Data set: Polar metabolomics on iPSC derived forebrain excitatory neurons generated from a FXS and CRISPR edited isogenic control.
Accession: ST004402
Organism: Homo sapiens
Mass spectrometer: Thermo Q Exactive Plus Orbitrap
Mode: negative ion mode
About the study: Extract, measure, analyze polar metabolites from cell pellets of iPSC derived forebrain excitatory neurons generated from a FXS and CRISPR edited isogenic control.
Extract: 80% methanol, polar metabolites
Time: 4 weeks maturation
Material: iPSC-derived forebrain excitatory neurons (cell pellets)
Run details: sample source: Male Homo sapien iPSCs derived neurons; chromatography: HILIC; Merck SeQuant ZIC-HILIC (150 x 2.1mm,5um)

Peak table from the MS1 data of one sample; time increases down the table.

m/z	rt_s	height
104.024	400	5.6e4
116.066	401	1.1e5
117.068	401	6.6e4
152.995	401	5.7e4
116.111	401	5.2e4
123.901	401	3.4e4
173.008	401	3.2e4
253.117	401	1.1e5
254.015	403	8.2e4
317.099	403	6.0e4
170.081	403	3.6e4
144.066	404	5.0e4
170.118	404	4.8e4
186.113	404	3.5e4
152.001	406	2.3e5
225.089	406	2.2e5
230.105	406	1.6e5
191.057	406	1.4e5
239.105	406	1.3e5
182.046	406	1.3e5
147.030	406	1.3e5
205.073	406	1.2e5
226.073	406	1.2e5
135.019	406	1.1e5
172.051	406	1.1e5
94.003	406	1.1e5
172.070	406	1.0e5
137.046	406	1.0e5
115.029	406	9.5e4
151.061	406	9.5e4
215.093	406	9.0e4
170.046	406	9.0e4
115.014	406	8.7e4
104.024	406	8.0e4
197.083	406	8.0e4
218.068	406	7.8e4
227.104	406	7.8e4
219.088	406	7.6e4
146.046	406	7.4e4
117.045	406	7.3e4
79.029	406	7.0e4
168.041	406	6.7e4
131.043	406	6.3e4
197.057	406	6.2e4
119.035	406	6.2e4
187.081	406	6.2e4
192.077	406	6.0e4
119.043	406	6.0e4
181.051	406	6.0e4
190.062	406	5.9e4
155.045	406	5.9e4
178.073	406	5.9e4
135.038	406	5.6e4
160.070	406	5.6e4
199.081	406	5.5e4
238.073	406	5.3e4
180.041	406	5.0e4
215.068	406	5.0e4
106.036	406	5.0e4
149.082	406	4.9e4
238.085	406	4.8e4
215.104	406	4.8e4
271.095	406	4.5e4
110.071	406	4.2e4
137.054	406	4.1e4
281.116	406	4.1e4
153.066	406	4.0e4
248.080	406	4.0e4
285.111	406	3.8e4
263.105	406	3.7e4
279.100	406	3.6e4
190.081	406	3.6e4
228.100	406	3.4e4
233.068	406	3.4e4
221.067	406	3.3e4
265.085	406	3.3e4
176.046	407	1.1e5
217.072	407	7.8e4
212.057	407	6.9e4
103.998	407	6.4e4
211.097	407	6.4e4
118.003	407	6.2e4
136.014	407	4.4e4
189.089	407	4.4e4
168.077	407	4.2e4
139.014	407	4.1e4
188.082	407	4.1e4
126.019	407	4.0e4
251.101	408	2.8e5
114.050	408	1.2e5
260.013	408	7.9e4
199.033	408	7.6e4
98.035	408	6.9e4
226.084	408	6.0e4
306.120	408	5.8e4
206.068	408	4.7e4
158.126	408	4.4e4
221.104	408	4.3e4
149.071	408	4.1e4
239.068	408	4.0e4
325.070	408	3.5e4
257.079	408	3.4e4
241.121	408	3.4e4
245.115	408	3.3e4
115.052	410	8.1e4
139.006	410	7.4e4
188.023	410	6.6e4
173.957	410	6.4e4
219.098	410	5.6e4
288.022	410	4.6e4
340.104	410	4.1e4
212.039	410	3.8e4
170.101	410	3.3e4
228.016	410	3.2e4
114.051	411	2.0e5
96.976	411	8.5e4
154.048	411	7.9e4
180.033	411	7.5e4
172.046	411	7.4e4
192.087	411	6.1e4
325.144	411	5.7e4
145.061	411	4.0e4
79.956	411	3.9e4
223.039	411	3.2e4
291.094	411	3.2e4
272.078	412	4.4e4
203.013	413	6.4e4
220.101	413	4.4e4
156.066	413	4.4e4
111.008	413	4.1e4
269.099	413	4.0e4
115.061	413	3.6e4
236.125	413	3.2e4
128.009	414	2.2e5
117.020	414	1.4e5
105.018	414	1.3e5
115.052	414	1.3e5
94.003	414	1.1e5
238.128	414	9.7e4
200.023	414	9.7e4
143.035	414	7.0e4
104.024	414	6.5e4
122.054	414	6.3e4
115.014	414	6.1e4
163.112	414	5.8e4
84.019	414	5.3e4
123.030	414	5.1e4
207.088	414	5.0e4
141.030	414	4.7e4
72.008	414	4.2e4
97.003	414	4.2e4
155.045	414	4.2e4
92.032	414	4.1e4
259.095	414	4.0e4
185.154	414	3.7e4
96.044	414	3.7e4
134.972	414	3.5e4
126.030	414	3.4e4
238.031	414	3.2e4
112.039	416	2.3e5
154.946	416	2.3e5
132.029	416	1.3e5
142.998	416	8.9e4
165.018	416	8.4e4
317.112	416	7.1e4
180.077	416	6.5e4
143.070	416	6.0e4
154.086	416	6.0e4
71.012	416	5.8e4
218.104	416	5.7e4
170.081	416	5.1e4
231.100	416	4.5e4
106.048	416	4.1e4
147.055	416	4.0e4
136.014	416	3.9e4
166.017	416	3.6e4
102.018	416	3.5e4
109.003	416	3.3e4
78.966	416	3.3e4
373.070	416	3.2e4
322.069	416	3.3e4
146.965	417	2.4e5
95.979	417	1.5e5
165.091	417	9.2e4
391.155	417	8.9e4
135.970	417	8.5e4
138.022	417	6.3e4
167.107	417	5.7e4
339.094	417	5.3e4
77.968	417	4.5e4
405.105	417	7.3e4
354.032	418	9.4e4
163.039	418	6.9e4
300.026	418	5.1e4
379.087	418	3.3e4
404.105	418	3.2e4
383.123	419	2.1e5
265.044	419	1.9e5
242.041	420	1.3e5
308.013	420	6.6e4
